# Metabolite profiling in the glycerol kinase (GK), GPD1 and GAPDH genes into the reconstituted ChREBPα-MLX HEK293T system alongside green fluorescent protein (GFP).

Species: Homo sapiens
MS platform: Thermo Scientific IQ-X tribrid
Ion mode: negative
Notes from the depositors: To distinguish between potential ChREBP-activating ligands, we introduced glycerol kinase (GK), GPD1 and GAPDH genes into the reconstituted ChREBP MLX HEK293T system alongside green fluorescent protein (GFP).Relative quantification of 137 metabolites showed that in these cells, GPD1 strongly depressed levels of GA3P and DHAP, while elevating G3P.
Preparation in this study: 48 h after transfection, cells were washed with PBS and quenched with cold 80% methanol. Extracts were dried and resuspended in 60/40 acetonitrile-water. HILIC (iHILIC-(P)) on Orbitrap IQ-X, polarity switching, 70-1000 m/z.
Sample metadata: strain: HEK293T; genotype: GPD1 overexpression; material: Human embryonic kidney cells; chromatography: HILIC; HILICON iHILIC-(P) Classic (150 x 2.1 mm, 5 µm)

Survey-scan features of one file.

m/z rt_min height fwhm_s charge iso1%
195.906 9.26 1.8e4 9 - -
96.977 9.26 1.8e4 9 - -
196.895 9.28 7.3e4 11 - -
80.965 9.28 6.7e4 22 - -
134.895 9.28 5.5e4 13 - -
116.929 9.28 4.4e4 13 - -
248.973 9.28 4.1e4 48 - -
424.076 9.28 2.5e4 8 1 45
136.892 9.28 1.7e4 11 - -
332.110 9.28 1.7e4 8 - -
116.900 9.28 1.5e4 37 - -
270.932 9.28 1.4e4 11 - -
112.054 9.31 1.9e4 5 - -
347.029 9.31 1.8e4 8 - -
94.982 9.31 1.4e4 14 - -
272.000 9.34 1.3e5 9 1 6
111.020 9.34 4.6e4 71 - -
663.024 9.34 4.4e4 6 - -
358.947 9.34 4.1e4 6 - -
323.028 9.34 2.3e4 8 - -
440.950 9.34 1.9e4 8 - -
480.972 9.34 1.7e4 6 - -
250.973 9.36 1.5e5 9 - -
131.046 9.36 1.1e5 8 - -
519.052 9.36 7.0e4 6 - -
219.563 9.36 5.5e4 8 2 28
440.132 9.36 5.3e4 8 1 20
356.999 9.36 3.9e4 8 - -
199.001 9.36 2.6e4 8 - -
152.002 9.36 2.2e4 8 - -
349.054 9.39 2.8e4 17 - -
445.015 9.39 2.1e4 6 - -
317.099 9.41 1.5e5 8 1 13
275.088 9.41 8.8e4 8 - -
325.071 9.41 7.0e4 8 - -
333.094 9.41 3.0e4 6 - -
465.476 9.41 2.8e4 6 - -
212.075 9.41 2.0e4 370 - -
209.030 9.41 2.0e4 8 - -
308.978 9.44 8.3e4 8 - -
